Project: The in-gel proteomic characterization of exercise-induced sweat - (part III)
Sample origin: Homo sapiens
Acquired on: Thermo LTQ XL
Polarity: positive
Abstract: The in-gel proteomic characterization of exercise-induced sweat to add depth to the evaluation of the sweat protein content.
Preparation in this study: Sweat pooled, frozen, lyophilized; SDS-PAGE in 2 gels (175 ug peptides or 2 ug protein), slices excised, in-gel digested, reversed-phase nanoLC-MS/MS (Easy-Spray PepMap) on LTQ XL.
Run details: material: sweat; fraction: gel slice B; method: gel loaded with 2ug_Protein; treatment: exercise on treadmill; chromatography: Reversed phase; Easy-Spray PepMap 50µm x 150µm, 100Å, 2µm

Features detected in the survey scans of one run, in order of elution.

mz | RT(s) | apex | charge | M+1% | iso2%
1140.384 | 3007 | 2.0e4 | - | - | -
1146.571 | 3024 | 3.2e4 | - | - | -
1201.374 | 3032 | 3.2e4 | - | - | -
1236.114 | 3040 | 2.8e4 | - | - | -
1039.199 | 3049 | 2.4e4 | - | - | -
1168.723 | 3049 | 2.2e4 | 2 | 78 | -
1155.844 | 3049 | 2.0e4 | - | - | -
1039.312 | 3057 | 2.4e4 | - | - | -
1189.587 | 3065 | 4.1e4 | - | - | -
1166.474 | 3074 | 8.0e4 | - | - | -
1172.240 | 3074 | 6.7e4 | - | - | -
1168.849 | 3074 | 2.7e4 | - | - | -
1168.600 | 3074 | 2.1e4 | - | - | -
1037.312 | 3083 | 1.0e5 | - | - | -
1203.239 | 3083 | 3.5e4 | 3 | 153 | -
1038.978 | 3083 | 3.3e4 | - | - | -
903.433 | 3083 | 2.9e4 | - | - | -
1166.350 | 3091 | 4.7e4 | 1 | 113 | -
1166.975 | 3100 | 1.0e5 | - | - | -
1037.423 | 3100 | 7.3e4 | - | - | -
1155.720 | 3100 | 2.4e4 | - | - | -
1038.865 | 3100 | 2.1e4 | - | - | -
1055.317 | 3100 | 2.0e4 | - | - | -
1166.850 | 3108 | 1.1e5 | - | - | -
1167.226 | 3108 | 6.3e4 | - | - | -
1037.646 | 3108 | 4.8e4 | - | - | -
1036.755 | 3108 | 2.9e4 | - | - | -
1332.970 | 3108 | 2.4e4 | - | - | -
1169.099 | 3108 | 2.2e4 | - | - | -
1166.725 | 3117 | 9.2e4 | - | - | -
1039.091 | 3117 | 2.1e4 | - | - | -
1333.400 | 3125 | 3.1e4 | - | - | -
1416.679 | 3150 | 2.6e4 | 3 | 225 | -
1063.261 | 3150 | 2.4e4 | - | - | -
1055.095 | 3183 | 2.1e4 | - | - | -
1167.477 | 3183 | 2.1e4 | - | - | -
1255.836 | 3191 | 1.1e5 | - | - | -
1674.113 | 3191 | 1.1e5 | - | - | -
1166.600 | 3191 | 9.7e4 | 2 | 76 | -
1036.978 | 3191 | 6.7e4 | 1 | 22 | -
1036.867 | 3191 | 5.9e4 | - | - | -
1155.593 | 3200 | 2.1e4 | - | - | -
1412.347 | 3208 | 1.2e5 | - | - | -
1412.013 | 3208 | 1.1e5 | 1 | 46 | -
1411.679 | 3208 | 1.0e5 | 1 | 68 | -
1040.524 | 3208 | 3.6e4 | - | - | -
1320.393 | 3216 | 3.4e4 | 2 | 111 | -
1320.143 | 3216 | 3.1e4 | - | - | -
1037.200 | 3225 | 8.6e4 | - | - | -
1037.535 | 3225 | 6.4e4 | - | - | -
1037.089 | 3234 | 7.2e4 | - | - | -
1333.542 | 3234 | 2.4e4 | - | - | -
1195.846 | 3242 | 3.2e5 | 2 | 85 | -
1195.596 | 3242 | 2.2e5 | 2 | 151 | -
1594.125 | 3242 | 4.7e4 | 1 | 33 | -
1593.792 | 3242 | 3.6e4 | 1 | 70 | -
1199.098 | 3242 | 2.4e4 | 2 | 170 | -
1037.869 | 3242 | 2.0e4 | - | - | -
1195.345 | 3251 | 9.3e4 | - | - | -
1141.054 | 3251 | 4.9e4 | - | - | -
1594.459 | 3251 | 4.2e4 | 1 | 33 | -
1141.549 | 3251 | 2.7e4 | - | - | -
1140.803 | 3251 | 2.3e4 | - | - | -
1199.347 | 3259 | 2.6e4 | 2 | 221 | -
1226.121 | 3267 | 2.7e4 | - | - | -
1166.224 | 3267 | 2.6e4 | - | - | -
1333.113 | 3284 | 2.5e4 | - | - | -
1333.255 | 3292 | 2.6e4 | - | - | -
1037.757 | 3301 | 3.6e4 | - | - | -
1325.698 | 3309 | 2.3e4 | - | - | -
1694.112 | 3326 | 1.9e4 | - | - | -
1214.087 | 3367 | 1.9e4 | 2 | 136 | -
804.112 | 3441 | 2.7e4 | - | - | -
964.733 | 3449 | 2.1e4 | - | - | -
803.945 | 3457 | 3.6e4 | - | - | -
689.239 | 3457 | 2.3e4 | - | - | -
803.778 | 3466 | 2.5e4 | - | - | -
657.234 | 3474 | 2.0e4 | - | - | -
806.547 | 3483 | 4.2e4 | - | - | -
1274.830 | 3491 | 4.0e4 | - | - | -
354.248 | 3498 | 2.1e4 | - | - | -
367.232 | 3505 | 4.2e5 | - | - | -
469.300 | 3505 | 1.8e5 | - | - | -
543.337 | 3505 | 1.7e5 | 1 | 22 | -
778.516 | 3505 | 1.0e5 | - | - | -
1188.771 | 3505 | 9.1e4 | - | - | -
910.593 | 3505 | 9.1e4 | - | - | -
676.447 | 3505 | 9.0e4 | - | - | -
1042.672 | 3505 | 8.9e4 | 1 | 34 | -
734.489 | 3505 | 8.6e4 | - | - | -
720.472 | 3505 | 8.3e4 | - | - | -
764.499 | 3505 | 7.5e4 | - | - | -
706.458 | 3505 | 7.4e4 | - | - | -
866.568 | 3505 | 7.3e4 | - | - | -
689.431 | 3505 | 7.2e4 | - | - | -
1086.701 | 3505 | 7.0e4 | - | - | -
1056.690 | 3505 | 6.8e4 | - | - | -
574.379 | 3505 | 6.8e4 | - | - | -
412.261 | 3505 | 6.7e4 | - | - | -
632.421 | 3505 | 6.7e4 | - | - | -
